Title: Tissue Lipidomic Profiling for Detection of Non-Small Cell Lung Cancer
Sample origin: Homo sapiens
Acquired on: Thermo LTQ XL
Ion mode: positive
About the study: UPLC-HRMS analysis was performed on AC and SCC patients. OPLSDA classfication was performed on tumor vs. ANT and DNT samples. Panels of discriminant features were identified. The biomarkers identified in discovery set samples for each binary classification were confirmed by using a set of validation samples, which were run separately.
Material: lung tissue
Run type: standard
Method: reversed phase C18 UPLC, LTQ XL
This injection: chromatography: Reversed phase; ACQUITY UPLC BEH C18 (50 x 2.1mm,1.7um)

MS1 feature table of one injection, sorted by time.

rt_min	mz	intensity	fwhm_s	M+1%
14.26	444.407	2.3e5	33	-
14.28	817.611	3.8e5	10	-
14.28	399.236	2.5e5	17	-
14.28	164.082	2.5e5	15	-
14.28	254.248	2.4e5	70	-
14.28	222.134	2.2e5	31	-
14.28	305.269	1.9e5	15	-
14.28	500.301	1.7e5	7	-
14.30	195.138	2.9e5	30	-
14.32	812.654	3.2e5	7	-
14.32	445.427	2.2e5	13	-
14.32	153.102	1.9e5	6	-
14.32	169.097	1.8e5	8	-
14.34	454.327	2.3e5	29	-
14.36	651.648	3.0e5	15	-
14.36	350.267	2.8e5	140	-
14.36	727.564	2.4e5	22	-
14.38	121.127	3.9e5	22	-
14.38	682.669	2.8e5	9	-
14.38	170.066	2.8e5	68	-
14.38	395.133	2.5e5	10	-
14.38	753.545	2.5e5	9	-
14.38	121.040	2.5e5	28	-
14.40	720.685	3.5e5	32	-
14.40	379.338	2.5e5	114	-
14.40	704.651	2.4e5	10	-
14.40	225.043	2.4e5	7	-
14.40	198.149	2.1e5	6	-
14.40	1027.548	2.0e5	8	-
14.42	108.916	3.9e5	7	-
14.42	109.028	3.3e5	7	-
14.42	109.138	2.8e5	6	-
14.42	981.381	2.7e5	5	-
14.44	760.677	4.0e5	17	-
14.44	140.082	3.6e5	96	-
14.44	712.680	3.3e5	19	-
14.44	784.684	3.1e5	17	-
14.44	332.331	2.5e5	62	-
14.44	133.097	2.3e5	22	-
14.44	170.154	2.2e5	25	-
14.44	662.644	2.2e5	10	-
14.46	132.066	3.4e5	255	-
14.46	184.133	2.4e5	13	-
14.46	126.055	2.1e5	10	-
14.46	198.124	2.0e5	7	-
14.46	781.637	2.0e5	13	-
14.48	100.076	2.6e5	13	-
14.48	688.621	2.5e5	12	-
14.48	115.087	2.3e5	10	-
14.48	109.076	2.3e5	22	-
14.48	293.171	2.2e5	17	-
14.48	190.097	2.1e5	10	-
14.49	404.313	3.0e5	121	-
14.49	119.090	2.8e5	19	-
14.49	223.169	2.3e5	15	-
14.49	546.488	2.2e5	40	-
14.49	169.097	2.1e5	13	-
14.51	253.050	3.1e5	152	-
14.51	113.108	2.4e5	12	-
14.51	548.847	2.4e5	8	-
14.51	500.301	2.1e5	12	-
14.51	380.337	2.1e5	8	-
14.51	139.123	1.9e5	12	-
14.53	674.641	3.4e5	13	-
14.53	186.112	2.9e5	97	-
14.53	114.066	2.7e5	87	-
14.53	155.081	2.2e5	21	-
14.53	161.082	2.0e5	45	-
14.53	300.290	1.9e5	25	-
14.53	209.201	1.7e5	9	-
14.55	744.683	3.2e5	35	-
14.55	240.232	2.0e5	15	-
14.55	173.081	1.6e5	7	-
14.57	122.097	2.6e5	50	-
14.57	357.232	2.4e5	26	-
14.57	123.081	2.3e5	34	-
14.57	198.097	2.3e5	35	-
14.59	718.667	3.0e5	25	-
14.59	392.313	3.0e5	34	-
14.59	664.659	2.7e5	8	-
14.59	369.351	2.4e5	25	-
14.59	198.149	2.3e5	36	-
14.59	425.061	1.7e5	6	-
14.61	686.641	2.9e5	13	-
14.61	1068.774	2.1e5	12	-
14.61	176.107	1.9e5	7	-
14.61	733.647	1.8e5	7	-
14.61	526.431	1.8e5	9	-
14.63	312.253	1.9e5	11	-
14.63	178.123	1.8e5	13	-
14.65	570.861	2.6e5	12	-
14.65	116.071	2.3e5	53	-
14.65	266.248	2.2e5	32	-
14.67	159.102	2.3e5	19	-
14.69	311.221	2.7e5	16	-
14.69	228.232	2.7e5	52	-
14.69	717.600	2.6e5	11	-
14.69	136.062	2.5e5	58	-
14.69	677.663	2.0e5	6	-
14.69	294.243	1.8e5	9	-
